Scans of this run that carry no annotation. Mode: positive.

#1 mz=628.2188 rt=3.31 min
129.075 5
166.137 4
183.076 4
203.072 5
226.111 4
271.128 4
278.943 4
280.123 4
282.918 4
286.195 4
301.141 100
302.142 24
319.106 4
338.179 4
342.157 3
349.027 10
349.062 33
371.159 5
380.123 6
389.116 4
518.113 4
569.610 4
586.243 5
604.243 4
610.199 3
622.040 4
625.024 6
626.181 4

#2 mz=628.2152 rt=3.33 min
150.058 4
155.083 6
162.032 4
164.093 6
173.101 8
184.072 4
186.099 5
225.088 5
277.078 4
285.003 5
299.057 5
301.138 100
302.138 19
305.098 8
332.188 4
349.050 13
350.058 7
352.924 4
354.170 6
355.085 5
366.103 5
366.158 13
373.073 4
495.222 4
504.294 5
513.277 4
611.302 4
625.030 7

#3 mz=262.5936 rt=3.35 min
100.116 7
128.989 8
137.061 100
138.062 9
146.049 10
151.073 15
160.026 14
163.021 7
165.002 6
165.093 19
168.138 7
175.115 6
176.075 6
177.003 7
178.035 12
178.126 12
185.079 8
186.144 10
189.009 9
193.078 6
204.099 6
207.021 11
207.105 7
211.033 9
215.009 6
229.029 9
232.993 6
253.079 9

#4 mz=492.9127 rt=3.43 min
110.071 44
111.075 10
120.080 60
141.101 11
169.097 27
199.100 10
209.105 18
223.148 16
225.100 13
227.114 100
228.119 14
249.127 8
260.090 9
260.111 8
268.169 9
270.145 12
278.121 31
296.131 73
297.139 10
316.147 30
326.184 14
327.126 17
336.155 10
338.177 17
381.214 12
397.213 9
405.230 10
409.210 14

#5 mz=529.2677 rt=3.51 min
120.077 18
126.024 24
154.089 19
208.064 33
321.219 28
331.201 24
333.224 23
335.230 29
349.218 70
350.213 18
351.229 26
367.225 90
368.219 18
368.242 19
385.223 25
456.219 20
458.216 18
460.250 19
474.230 17
478.265 18
492.173 24
492.239 100
493.244 34
494.244 26
510.252 77
511.261 29
512.262 19
529.265 24

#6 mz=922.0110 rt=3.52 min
299.109 2
301.093 3
301.138 24
302.145 6
325.150 2
404.111 3
574.221 3
644.019 3
789.993 2
900.376 2
922.018 100

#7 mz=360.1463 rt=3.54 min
104.110 14
107.049 40
112.089 8
117.073 7
119.004 6
121.069 19
135.083 10
152.021 6
186.956 7
187.006 100
189.012 10
194.154 9
201.019 66
202.027 8
202.993 6
215.037 39
217.033 8
220.115 6
223.025 13
262.180 29
273.099 7
274.108 12
275.119 12
280.191 8
290.103 6
297.133 6
301.140 7
342.133 16

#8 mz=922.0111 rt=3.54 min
301.085 5
301.139 34
302.133 5
302.154 6
335.236 3
344.192 4
346.132 3
478.253 4
530.311 3
560.232 3
570.226 4
588.220 3
677.964 4
746.271 4
790.000 3
920.458 3
922.012 100

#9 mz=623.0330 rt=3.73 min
245.936 4
287.942 5
289.940 8
309.948 4
327.082 9
329.960 4
331.956 11
333.950 4
351.957 10
353.955 5
354.935 4
373.971 4
393.969 23
395.963 5
413.978 13
415.971 15
416.957 4
455.988 21
457.980 7
475.993 21
477.990 37
478.989 5
539.873 4
540.007 99
541.007 11
558.020 28
559.021 4
623.034 100

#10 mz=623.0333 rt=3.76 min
269.935 4
287.947 6
289.943 5
290.927 5
291.931 4
311.947 4
327.077 14
329.955 5
331.952 11
333.947 5
351.961 7
352.942 4
353.954 4
373.960 4
393.968 21
395.956 4
413.975 17
415.973 13
455.987 18
457.981 8
475.994 22
477.991 41
478.975 6
540.007 100
541.009 13
558.019 30
559.016 5
623.033 98

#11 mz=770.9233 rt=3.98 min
335.236 19
336.236 4
353.247 11
354.245 3
460.250 31
461.253 10
478.260 60
479.266 17
480.261 5
496.271 100
497.276 29
498.275 10
514.282 50
515.285 15
516.278 5

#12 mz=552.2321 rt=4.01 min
104.104 6
148.003 11
184.071 30
187.146 11
191.144 6
199.155 14
203.142 13
208.035 8
229.131 6
271.174 7
318.232 6
336.231 6
377.242 8
462.271 12
479.289 7
480.269 6
500.221 31
501.228 6
515.191 7
518.237 28
519.216 7
534.210 14
536.141 6
536.235 79
537.222 16
538.239 9
541.231 7
552.226 100

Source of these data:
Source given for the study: animalia
Acquired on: maXis
Preparation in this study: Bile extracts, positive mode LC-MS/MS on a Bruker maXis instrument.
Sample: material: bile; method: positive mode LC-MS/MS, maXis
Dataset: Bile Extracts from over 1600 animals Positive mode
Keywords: Bile Acids, Animals, Bile Salts
